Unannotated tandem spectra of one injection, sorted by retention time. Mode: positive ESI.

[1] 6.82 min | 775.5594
{"peak_mz": [775.5584, 772.4129, 771.4453, 758.5392, 757.5270, 732.4275, 551.3027, 299.2579, 256.2356, 255.2311, 134.0883, 133.0847, 103.0387, 89.0582],
 "relInt": [23, 3, 3, 6, 6, 3, 6, 3, 10, 100, 4, 16, 3, 9]}

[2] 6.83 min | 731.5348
{"peak_mz": [731.5381, 728.4255, 714.5122, 713.5041, 671.3956, 612.3754, 611.3920, 507.2814, 256.2354, 255.2320, 177.1135, 133.0849, 119.0875, 89.0589],
 "relInt": [23, 3, 4, 8, 4, 3, 4, 4, 19, 100, 4, 12, 2, 8]}

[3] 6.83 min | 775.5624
{"peak_mz": [775.5546, 758.5472, 757.5285, 753.8011, 597.3559, 299.2601, 256.2358, 255.2318, 177.1107, 147.1153, 133.0865, 89.0564],
 "relInt": [17, 3, 5, 2, 2, 2, 18, 100, 4, 2, 16, 2]}

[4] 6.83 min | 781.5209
{"peak_mz": [781.5193, 779.5149],
 "relInt": [11, 100]}

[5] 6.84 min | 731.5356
{"peak_mz": [731.5361, 729.4265, 714.5089, 713.5065, 671.3962, 611.3810, 551.3566, 507.2836, 431.3130, 299.2593, 256.2358, 255.2323, 133.0847, 89.0576],
 "relInt": [33, 3, 4, 13, 4, 4, 3, 3, 4, 3, 19, 100, 11, 6]}

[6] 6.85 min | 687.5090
{"peak_mz": [687.5099, 670.4794, 669.4792, 463.2491, 299.2611, 256.2348, 255.2318, 133.0860, 89.0582],
 "relInt": [14, 2, 9, 2, 2, 13, 100, 7, 6]}

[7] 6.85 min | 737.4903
{"peak_mz": [737.4923, 735.4872],
 "relInt": [11, 100]}

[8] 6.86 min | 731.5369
{"peak_mz": [731.5333, 713.5095, 671.4073, 667.3962, 611.3718, 431.3089, 256.2359, 255.2320, 211.1320, 210.1114, 177.1086, 133.0853, 119.0883, 89.0589],
 "relInt": [33, 11, 7, 7, 6, 8, 21, 100, 6, 6, 8, 18, 9, 9]}

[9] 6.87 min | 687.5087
{"peak_mz": [687.5067, 670.4771, 669.4810, 658.3998, 256.2349, 255.2318, 221.1320, 177.1131, 133.0840, 89.0587],
 "relInt": [29, 3, 10, 2, 19, 100, 2, 6, 7, 5]}

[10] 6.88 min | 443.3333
{"peak_mz": [443.3375, 441.2872, 367.3003, 233.1881, 219.0829, 204.0863, 193.1911, 191.1380, 177.1583, 159.1213, 139.1060, 133.0973, 130.0715, 77.0600],
 "relInt": [100, 11, 5, 3, 3, 3, 3, 3, 4, 4, 4, 3, 4, 3]}

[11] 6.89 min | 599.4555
{"peak_mz": [599.4553, 597.2729, 582.4260, 581.4260, 553.2895, 257.2354, 256.2348, 255.2311, 133.0837, 89.0585],
 "relInt": [12, 2, 6, 20, 2, 4, 16, 100, 3, 4]}

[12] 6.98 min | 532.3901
{"peak_mz": [476.3092, 353.2674, 341.1866, 291.2269, 249.0449, 233.1785, 213.0689, 175.1324, 146.1107, 118.1012, 117.0902, 115.0733, 99.0789, 89.0582],
 "relInt": [11, 10, 8, 13, 9, 34, 9, 69, 24, 8, 100, 9, 18, 7]}

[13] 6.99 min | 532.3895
{"peak_mz": [529.3329, 466.8361, 463.3257, 350.2892, 233.1710, 213.1249, 191.1801, 175.1271, 166.1205, 146.1089, 133.0851, 117.0888, 109.0993, 89.0577],
 "relInt": [20, 12, 13, 11, 10, 14, 11, 34, 10, 20, 10, 100, 10, 18]}

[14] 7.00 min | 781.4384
{"peak_mz": [781.4403, 779.5085, 779.4537, 778.5052, 777.4952, 722.4144, 721.4097, 719.4272, 661.3946, 601.3702, 541.3842, 541.3536, 481.3275, 155.0994],
 "relInt": [100, 41, 42, 59, 44, 11, 34, 11, 29, 21, 10, 11, 10, 12]}

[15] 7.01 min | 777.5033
{"peak_mz": [777.4972, 775.9757, 775.4847, 774.9969, 774.5323, 721.4207, 717.4254, 661.3922, 601.3700, 399.3654, 388.9268, 171.1369, 133.0843, 95.0846],
 "relInt": [100, 10, 13, 11, 8, 15, 8, 10, 11, 9, 8, 8, 10, 7]}

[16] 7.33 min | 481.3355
{"peak_mz": [479.3196, 359.1901, 283.2641, 261.1683, 249.1146, 210.1178, 209.1532, 191.0899, 183.0787, 133.0818, 131.0778, 117.0865, 101.0581, 89.0566],
 "relInt": [28, 18, 100, 14, 15, 13, 16, 16, 13, 13, 24, 14, 13, 41]}

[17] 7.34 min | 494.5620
{"peak_mz": [494.5663, 401.3013, 375.2859, 354.2261, 299.2766, 283.2565, 261.9810, 243.0722, 209.1858, 199.0950, 144.0751, 141.0874, 99.0803, 98.9848],
 "relInt": [100, 6, 6, 6, 8, 13, 8, 6, 6, 10, 9, 9, 16, 6]}

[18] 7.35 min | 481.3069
{"peak_mz": [481.3079, 479.3430, 351.7500, 325.2650, 284.2729, 283.2659, 247.1797, 234.0753, 229.1920, 221.1475, 155.0989, 141.1620, 133.0832, 89.0598],
 "relInt": [100, 13, 8, 7, 16, 49, 11, 9, 8, 8, 8, 11, 14, 29]}

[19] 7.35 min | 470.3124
{"peak_mz": [467.5339, 435.2812, 323.1794, 299.2734, 283.2565, 242.1904, 210.1138, 201.1687, 177.1094, 172.1250, 124.0807, 123.1107, 120.9518, 89.0562],
 "relInt": [100, 49, 41, 38, 67, 34, 38, 54, 67, 63, 44, 34, 34, 65]}

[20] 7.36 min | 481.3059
{"peak_mz": [481.3087, 479.3256, 460.3478, 315.1594, 294.2470, 284.2657, 283.2630, 240.2398, 237.2434, 178.1087, 156.1351, 133.0890, 119.0810, 83.0839],
 "relInt": [100, 19, 8, 7, 7, 6, 47, 8, 7, 7, 6, 6, 7, 8]}

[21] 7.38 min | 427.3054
{"peak_mz": [427.2998, 390.3176, 337.3249, 311.2841, 286.0373, 283.2603, 205.1551, 193.1209, 147.1117, 123.1078],
 "relInt": [100, 4, 5, 5, 4, 4, 5, 5, 6, 5]}

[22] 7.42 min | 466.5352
{"peak_mz": [466.5363, 463.8096, 446.3120, 427.3636, 406.3093, 255.8179, 242.2873, 206.1194, 192.1129, 165.0923, 141.0702, 133.1029, 87.0447, 81.0665],
 "relInt": [100, 6, 8, 12, 7, 10, 8, 7, 7, 16, 7, 7, 10, 8]}

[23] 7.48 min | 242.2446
{"peak_mz": [242.2418, 223.0752, 85.1005],
 "relInt": [100, 13, 15]}

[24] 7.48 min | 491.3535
{"peak_mz": [489.3731, 434.2712, 431.2974, 427.3031, 309.2780, 305.2351, 284.2667, 283.2636, 235.1157, 157.1292, 149.1373, 133.0874, 93.0669, 89.0554],
 "relInt": [7, 6, 7, 6, 17, 8, 11, 100, 11, 10, 7, 11, 7, 7]}

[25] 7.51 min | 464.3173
{"peak_mz": [464.3187, 408.2525, 292.1308, 283.2563, 267.1518, 249.0740, 223.0678, 175.1323, 173.1321, 151.1479, 146.0542, 133.1010, 111.1106, 84.0460],
 "relInt": [100, 36, 28, 36, 31, 32, 28, 26, 29, 34, 38, 33, 38, 32]}

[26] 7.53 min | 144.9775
{"peak_mz": [144.9805, 131.9592, 126.9651, 121.9650],
 "relInt": [48, 38, 8, 100]}

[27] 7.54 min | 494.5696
{"peak_mz": [494.5671, 441.8000, 373.3482, 365.7672, 359.2866, 356.2578, 314.2350, 283.2622, 220.1897, 166.0474, 159.1049, 123.1163, 98.9845, 84.0890],
 "relInt": [100, 4, 5, 5, 4, 5, 5, 10, 4, 5, 6, 4, 6, 5]}

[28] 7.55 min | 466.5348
{"peak_mz": [466.5381, 464.3726, 464.3187, 423.2086, 422.3639, 352.1972, 286.0010, 281.0507, 187.0320, 175.0774, 127.0222, 125.1356, 93.0679, 81.0685],
 "relInt": [100, 8, 10, 11, 7, 8, 8, 10, 7, 9, 7, 7, 7, 9]}

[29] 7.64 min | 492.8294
{"peak_mz": [484.1448, 476.3936, 426.2628, 415.2746, 394.2667, 283.2549, 195.1265, 161.1348, 146.0937, 133.0829, 124.1246, 117.0915, 103.0400, 102.0685],
 "relInt": [67, 56, 92, 69, 65, 63, 58, 54, 69, 100, 56, 71, 56, 58]}

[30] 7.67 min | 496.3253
{"peak_mz": [494.5647, 437.3730, 392.6501, 377.3408, 375.1705, 338.2843, 325.2838, 255.2320, 243.1528, 177.1104, 155.0093, 145.0748, 135.0965, 80.0533],
 "relInt": [100, 3, 3, 3, 2, 4, 3, 2, 3, 5, 3, 3, 4, 3]}

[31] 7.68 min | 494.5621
{"peak_mz": [494.5657, 436.4495, 396.9843, 360.1148, 327.2008, 241.2018, 197.0682, 194.0376, 192.1240, 177.1061, 137.1318, 133.0833, 129.0658, 108.0843],
 "relInt": [100, 5, 4, 3, 3, 3, 4, 3, 3, 3, 4, 5, 4, 4]}

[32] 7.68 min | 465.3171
{"peak_mz": [465.3219, 456.7977, 445.3608, 406.3131, 405.3080, 405.2400, 345.2511, 325.2857, 307.1994, 195.1197, 180.1835, 165.0866, 133.0896, 107.0834],
 "relInt": [100, 12, 18, 17, 15, 11, 11, 10, 11, 10, 10, 9, 10, 18]}

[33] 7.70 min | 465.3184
{"peak_mz": [465.3217, 418.3859, 405.2945, 347.2119, 345.2731, 322.1122, 297.1353, 297.0833, 224.0690, 177.1076, 152.1050, 145.1003, 117.0898, 109.1008],
 "relInt": [100, 14, 25, 12, 19, 17, 14, 13, 12, 12, 13, 13, 15, 16]}

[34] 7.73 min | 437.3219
{"peak_mz": [437.3232, 435.3120, 435.2774, 435.1731, 423.0095, 351.3310, 332.1113, 319.3115, 265.2122, 181.9845, 135.0811, 133.9786, 113.0946, 98.9836],
 "relInt": [100, 5, 9, 4, 7, 9, 5, 7, 4, 5, 5, 4, 7, 57]}

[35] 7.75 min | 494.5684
{"peak_mz": [494.5678, 492.3505, 445.3499, 402.2376, 362.2277, 317.3213, 297.1342, 283.2709, 195.0941, 175.1324, 133.0862, 108.0896, 95.0818, 81.0663],
 "relInt": [100, 2, 2, 2, 3, 2, 3, 3, 3, 2, 4, 3, 2, 3]}

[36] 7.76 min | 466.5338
{"peak_mz": [466.5375, 406.3046, 405.3062, 341.2860, 274.2138, 259.2011, 242.2749, 214.1663, 181.9693, 123.1143, 121.0977, 98.9849, 95.0887, 89.0565],
 "relInt": [100, 4, 4, 4, 5, 4, 5, 4, 4, 4, 4, 5, 6, 5]}

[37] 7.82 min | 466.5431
{"peak_mz": [422.3997, 421.3317, 409.2414, 349.3537, 289.2890, 271.3195, 250.2555, 219.2080, 210.0090, 207.0269, 184.0928, 146.0993, 126.0174, 109.1003],
 "relInt": [100, 60, 65, 80, 100, 77, 65, 63, 73, 65, 60, 65, 60, 75]}

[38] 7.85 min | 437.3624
{"peak_mz": [434.3618, 391.3513, 335.3219, 267.1709, 234.2275, 225.1329, 200.2115, 196.1480, 193.1908, 177.1588, 152.9676, 137.1254, 99.1176, 98.9830],
 "relInt": [10, 6, 7, 8, 7, 7, 8, 10, 8, 7, 10, 7, 9, 100]}

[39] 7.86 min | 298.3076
{"peak_mz": [298.3090, 296.2915, 277.9800, 258.2500, 257.2581, 256.2621, 195.1261, 194.8727, 185.1560, 181.0955, 95.0853],
 "relInt": [100, 18, 7, 6, 16, 86, 6, 9, 4, 4, 5]}

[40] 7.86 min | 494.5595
{"peak_mz": [494.5652, 492.5461, 433.3258, 407.7154, 358.2520, 311.2885, 253.1908, 203.1752, 186.1496, 181.1243, 178.1218, 119.0518, 98.9848, 89.0588],
 "relInt": [100, 4, 3, 2, 2, 4, 2, 2, 3, 3, 2, 2, 2, 3]}

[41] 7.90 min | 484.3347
{"peak_mz": [482.3369, 474.6965, 313.3060, 311.2931, 234.0806, 232.2016, 215.9737, 203.1763, 181.1602, 175.1460, 173.1519, 122.0620, 121.1050, 87.0437],
 "relInt": [88, 69, 61, 100, 49, 82, 49, 53, 49, 63, 57, 67, 55, 65]}

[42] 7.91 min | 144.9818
{"peak_mz": [144.9798, 133.9588, 131.9607, 122.9679, 121.9658],
 "relInt": [44, 3, 46, 4, 100]}

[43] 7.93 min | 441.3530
{"peak_mz": [441.3583, 439.5246, 439.3271, 439.2327, 421.0405, 399.2345, 383.2755, 326.3105, 313.2175, 313.0988, 311.2943, 133.0846, 93.0650, 83.0086],
 "relInt": [100, 10, 10, 15, 9, 7, 5, 5, 5, 7, 13, 6, 5, 6]}

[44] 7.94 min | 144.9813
{"peak_mz": [144.9815, 131.9612, 121.9656],
 "relInt": [11, 64, 100]}

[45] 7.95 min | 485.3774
{"peak_mz": [483.2679, 482.3464, 421.2514, 339.3508, 243.0643, 233.1778, 232.2180, 222.1155, 219.1031, 211.2054, 193.2034, 173.1588, 133.0307, 115.1107],
 "relInt": [98, 43, 52, 85, 95, 63, 100, 70, 58, 45, 100, 100, 65, 70]}

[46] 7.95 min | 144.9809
{"peak_mz": [144.9813, 132.9619, 131.9611, 121.9639, 98.9464],
 "relInt": [31, 9, 74, 100, 5]}

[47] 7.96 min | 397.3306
{"peak_mz": [397.3315, 395.1985, 377.3089, 375.3083, 275.1629, 271.1164, 237.1566],
 "relInt": [100, 8, 11, 6, 6, 5, 10]}

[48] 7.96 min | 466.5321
{"peak_mz": [466.5347, 464.1712, 415.3649, 407.1839, 314.3162, 262.9971, 244.2982, 238.0606, 227.1493, 226.0502, 127.1127, 124.0439, 81.0709],
 "relInt": [100, 3, 3, 3, 4, 4, 3, 4, 3, 4, 4, 6, 5]}

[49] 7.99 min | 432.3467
{"peak_mz": [432.3422, 430.4281, 430.2901, 416.3695, 413.3211, 311.2852, 267.1929, 227.1289, 166.0498, 147.1151, 138.0526, 119.0848, 116.9935, 98.9822],
 "relInt": [52, 9, 12, 7, 7, 7, 7, 9, 100, 7, 15, 10, 7, 38]}

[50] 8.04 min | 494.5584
{"peak_mz": [494.5656, 492.5421, 479.3407, 373.8334, 312.3047, 311.2898, 257.0588, 170.0441, 147.0618, 139.1114, 123.1158, 109.1032, 98.9833, 83.0839],
 "relInt": [100, 5, 3, 2, 2, 6, 2, 2, 2, 2, 2, 2, 4, 2]}

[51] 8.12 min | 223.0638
{"peak_mz": [223.0613, 213.0070, 209.0111, 208.0284, 207.0344, 200.9693, 196.9731, 191.0080, 177.9485, 172.1112, 162.9655, 119.0476],
 "relInt": [100, 14, 34, 20, 33, 32, 10, 16, 15, 13, 16, 47]}

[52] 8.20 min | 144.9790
{"peak_mz": [144.9803, 131.9598, 122.9681, 121.9649, 118.0594],
 "relInt": [22, 62, 4, 100, 4]}

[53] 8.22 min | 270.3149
{"peak_mz": [270.3118, 253.2237, 217.9880, 131.0856],
 "relInt": [100, 13, 9, 13]}

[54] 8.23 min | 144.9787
{"peak_mz": [144.9816, 131.9605, 131.8773, 123.9663, 121.9650, 81.9681],
 "relInt": [33, 47, 2, 4, 100, 3]}

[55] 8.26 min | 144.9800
{"peak_mz": [144.9809, 131.9604, 122.9695, 121.9653],
 "relInt": [26, 61, 2, 100]}

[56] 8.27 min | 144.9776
{"peak_mz": [133.9553, 132.9583, 131.9601, 121.9652, 114.1032],
 "relInt": [3, 2, 61, 100, 4]}

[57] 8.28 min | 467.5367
{"peak_mz": [467.5394, 465.1951, 451.1146, 450.3893, 379.1954, 271.2704, 267.0051, 227.1595, 217.9585, 177.1665, 159.1207, 139.1494, 139.0702, 95.0862],
 "relInt": [100, 14, 11, 6, 6, 10, 6, 9, 6, 6, 10, 7, 8, 7]}

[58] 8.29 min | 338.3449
{"peak_mz": [338.3416, 321.3321, 299.3074, 279.3142, 254.2503, 198.1843, 173.2209, 156.1377, 153.1241, 145.0973, 128.1057, 121.1006, 116.1087, 111.0803],
 "relInt": [100, 8, 9, 9, 9, 10, 8, 9, 9, 8, 14, 9, 10, 8]}

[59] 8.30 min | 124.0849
{"peak_mz": [124.0879, 116.9717, 82.9373],
 "relInt": [100, 6, 5]}

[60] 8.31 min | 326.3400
{"peak_mz": [326.3381, 324.3454, 307.2178, 296.0911, 284.3004, 265.1440, 249.2566, 214.8701, 195.1406, 149.1287, 137.1309, 125.1027, 116.0716, 88.0749],
 "relInt": [100, 10, 11, 9, 8, 10, 6, 8, 7, 8, 11, 8, 12, 8]}

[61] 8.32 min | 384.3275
{"peak_mz": [384.3289, 367.2991, 350.7999, 346.2750, 343.8006, 341.2039, 338.3377, 338.2455, 322.3270, 245.1881, 212.2021, 139.1462, 125.1330, 121.0975],
 "relInt": [100, 6, 5, 7, 5, 5, 7, 4, 9, 6, 5, 4, 4, 5]}

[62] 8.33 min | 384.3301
{"peak_mz": [384.3298, 382.3309, 382.2447, 365.2434, 339.3404, 338.3380, 240.2335, 235.1102, 210.1134, 145.0392, 109.1036, 100.0730, 98.9815, 83.0848],
 "relInt": [100, 11, 9, 6, 5, 20, 4, 6, 10, 4, 9, 6, 7, 7]}

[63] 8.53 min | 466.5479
{"peak_mz": [429.8819, 423.2621, 368.4085, 291.2260, 272.8079, 267.1375, 240.1608, 229.1933, 189.0899, 173.0292, 163.9060, 139.1077, 118.9728, 90.0624],
 "relInt": [53, 92, 60, 60, 66, 57, 64, 51, 64, 100, 68, 51, 68, 60]}

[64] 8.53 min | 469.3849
{"peak_mz": [469.3867, 467.5351, 466.7332, 466.5362, 466.3185, 466.1573, 465.8851, 464.0977, 331.1515, 284.1676, 283.1031, 137.0083, 109.1002, 85.0976],
 "relInt": [73, 69, 4, 100, 3, 4, 3, 3, 3, 4, 4, 3, 4, 4]}

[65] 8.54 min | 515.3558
{"peak_mz": [515.3565, 513.4131, 513.3807, 495.3828, 414.2664, 395.2975, 293.2824, 267.1581, 251.0406, 231.2067, 191.1293, 178.9482, 171.1691, 87.0415],
 "relInt": [100, 45, 11, 10, 8, 9, 9, 11, 7, 12, 10, 8, 10, 12]}

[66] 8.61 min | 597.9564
{"peak_mz": [595.0615, 405.3135, 311.3174, 291.2181, 243.1751, 233.1751, 231.1939, 214.1544, 185.1349, 173.1530, 117.0898, 115.1112, 101.0957, 81.0268],
 "relInt": [19, 17, 27, 17, 40, 37, 29, 53, 42, 100, 46, 42, 25, 20]}

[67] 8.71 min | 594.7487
{"peak_mz": [591.4784, 506.2189, 327.3372, 310.3126, 233.1776, 215.1393, 182.1185, 175.1271, 175.0987, 117.0889, 117.0513, 101.0923, 86.0595, 81.0292],
 "relInt": [17, 19, 18, 54, 18, 23, 24, 25, 25, 100, 39, 27, 19, 26]}

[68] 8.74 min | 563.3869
{"peak_mz": [561.3777, 561.3221, 560.5184, 560.3749, 515.3316, 515.3013, 458.2787, 310.3105, 282.2778, 169.0439, 165.0926, 136.0715, 115.0746, 81.0278],
 "relInt": [10, 100, 13, 23, 17, 14, 13, 34, 27, 11, 21, 14, 18, 11]}

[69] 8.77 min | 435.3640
{"peak_mz": [433.2921, 268.1609, 267.1822, 231.0008, 230.0096, 210.9952, 197.0054, 196.9723, 180.9833, 179.0036, 176.9888, 144.8607, 116.9938, 98.9831],
 "relInt": [6, 5, 8, 4, 5, 4, 4, 4, 8, 5, 4, 5, 11, 100]}

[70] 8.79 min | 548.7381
{"peak_mz": [407.2975, 349.2652, 233.1731, 204.1546, 176.1361, 175.1332, 157.1175, 146.1105, 118.0944, 117.0890, 115.0726, 108.0857, 94.1238, 84.0441],
 "relInt": [9, 12, 53, 10, 9, 72, 15, 19, 62, 100, 27, 16, 9, 9]}

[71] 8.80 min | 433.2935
{"peak_mz": [433.2955, 431.3481, 431.2928, 431.2593, 263.0865, 212.9949, 210.9898, 197.0058, 194.9932, 180.9782, 179.9991, 179.0003, 164.9863, 98.9829],
 "relInt": [39, 13, 8, 6, 7, 10, 11, 10, 12, 14, 14, 14, 9, 100]}

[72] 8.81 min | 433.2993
{"peak_mz": [433.2997, 431.3513, 431.3229, 431.2602, 413.3392, 267.1695, 267.0911, 214.0096, 198.9884, 194.9958, 180.9760, 179.0024, 116.9948, 98.9831],
 "relInt": [47, 11, 7, 6, 7, 9, 8, 8, 8, 9, 6, 23, 10, 100]}

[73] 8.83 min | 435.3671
{"peak_mz": [433.3468, 433.3002, 433.2352, 393.2706, 281.0993, 267.1692, 210.9925, 197.0101, 196.0847, 189.0723, 182.9781, 165.9846, 164.9883, 98.9827],
 "relInt": [5, 18, 3, 4, 6, 7, 6, 7, 3, 3, 3, 3, 4, 100]}

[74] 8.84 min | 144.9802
{"peak_mz": [144.9817, 132.9605, 131.9606, 123.9620, 121.9650],
 "relInt": [40, 2, 49, 2, 100]}

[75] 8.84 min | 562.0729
{"peak_mz": [560.3900, 559.3773, 515.3219, 380.7376, 342.2172, 310.3056, 282.2761, 234.0036, 233.1711, 186.1236, 175.1319, 117.0894, 85.0470, 81.0295],
 "relInt": [25, 100, 13, 13, 13, 39, 39, 17, 14, 32, 25, 43, 14, 19]}

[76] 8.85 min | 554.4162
{"peak_mz": [391.3188, 371.2386, 234.1824, 186.1238, 185.1159, 175.1330, 157.1062, 137.1082, 117.0887, 115.0745, 101.0958, 99.0784, 87.0420, 81.0304],
 "relInt": [15, 15, 15, 22, 21, 88, 32, 35, 100, 16, 17, 32, 33, 31]}

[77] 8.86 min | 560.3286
{"peak_mz": [516.8535, 387.2385, 301.2124, 291.2137, 284.2124, 262.9922, 247.8354, 233.1737, 218.1612, 175.1318, 124.0854, 115.0772, 84.0427, 81.0322],
 "relInt": [50, 55, 56, 49, 40, 40, 71, 100, 42, 58, 49, 80, 96, 68]}

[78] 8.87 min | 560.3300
{"peak_mz": [557.4379, 515.3160, 447.5186, 438.2791, 371.7440, 331.2154, 302.7134, 233.1734, 215.1450, 186.1234, 175.1312, 165.0901, 117.0873, 84.0432],
 "relInt": [80, 45, 39, 42, 38, 66, 37, 65, 100, 93, 100, 51, 49, 73]}

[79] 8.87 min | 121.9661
{"peak_mz": [121.9648, 78.9605],
 "relInt": [100, 4]}

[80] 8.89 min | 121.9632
{"peak_mz": [121.9639, 118.9389],
 "relInt": [100, 11]}

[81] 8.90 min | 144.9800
{"peak_mz": [144.9808, 131.9606, 123.9628, 121.9652],
 "relInt": [26, 53, 2, 100]}

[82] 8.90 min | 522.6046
{"peak_mz": [520.5779, 519.3417, 478.2867, 422.2193, 392.7790, 343.2948, 215.1559, 207.0601, 190.8943, 128.0273, 121.1033, 98.9852, 85.0379, 84.0428],
 "relInt": [100, 62, 62, 45, 59, 41, 55, 47, 50, 59, 47, 47, 48, 53]}

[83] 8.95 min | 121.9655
{"peak_mz": [121.9651, 102.2040],
 "relInt": [100, 8]}

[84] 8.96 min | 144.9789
{"peak_mz": [144.9810, 133.9581, 131.9603, 121.9649],
 "relInt": [37, 2, 42, 100]}

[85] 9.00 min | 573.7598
{"peak_mz": [572.0333, 545.3663, 298.8876, 273.1879, 245.1769, 244.1661, 234.1801, 233.1796, 215.1472, 186.1236, 175.1323, 117.0905, 108.0868, 87.0407],
 "relInt": [12, 12, 11, 23, 13, 15, 17, 18, 33, 35, 63, 100, 21, 14]}

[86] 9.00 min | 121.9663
{"peak_mz": [121.9647, 80.9383],
 "relInt": [100, 5]}

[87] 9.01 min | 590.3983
{"peak_mz": [590.3992, 588.3781, 587.5508, 587.3005, 438.7945, 363.0211, 331.2105, 310.3088, 292.1059, 238.2079, 215.1432, 175.1313, 117.0873, 101.0974],
 "relInt": [100, 13, 31, 10, 7, 6, 6, 27, 9, 6, 24, 9, 17, 6]}

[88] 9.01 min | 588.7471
{"peak_mz": [585.4943, 585.3839, 583.4031, 531.4286, 389.2481, 327.3429, 311.2954, 310.3091, 233.1777, 222.0716, 186.1257, 151.1104, 117.0900, 81.0301],
 "relInt": [65, 68, 60, 55, 69, 60, 51, 88, 72, 51, 88, 52, 100, 52]}

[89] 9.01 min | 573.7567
{"peak_mz": [561.3622, 492.8735, 367.2596, 291.2148, 244.1682, 233.1764, 215.1419, 186.1228, 185.1151, 175.1348, 166.1306, 117.0899, 115.0745, 81.0295],
 "relInt": [11, 11, 11, 18, 11, 21, 18, 30, 14, 55, 15, 100, 11, 12]}

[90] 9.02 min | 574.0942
{"peak_mz": [572.0379, 389.2569, 291.2156, 233.1727, 215.1453, 204.1519, 186.1218, 175.1284, 166.1281, 117.0888, 115.0743, 108.0849, 99.0792, 81.0305],
 "relInt": [15, 17, 25, 26, 35, 17, 27, 44, 26, 100, 16, 17, 37, 20]}

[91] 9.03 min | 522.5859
{"peak_mz": [520.5807, 512.8844, 479.3196, 445.4479, 312.0933, 297.2676, 283.2670, 281.1388, 270.3109, 255.1286, 237.2174, 232.8657, 190.9062, 109.0979],
 "relInt": [100, 28, 47, 25, 22, 24, 34, 29, 26, 22, 22, 24, 29, 29]}

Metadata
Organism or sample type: Homo sapiens
Acquired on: maXis
Study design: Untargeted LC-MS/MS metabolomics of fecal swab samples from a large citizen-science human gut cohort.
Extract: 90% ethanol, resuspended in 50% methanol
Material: feces
Clinical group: unhealthy (not otherwise specified)
Dataset: AmericanGut3K dataset
Tags: Fecal
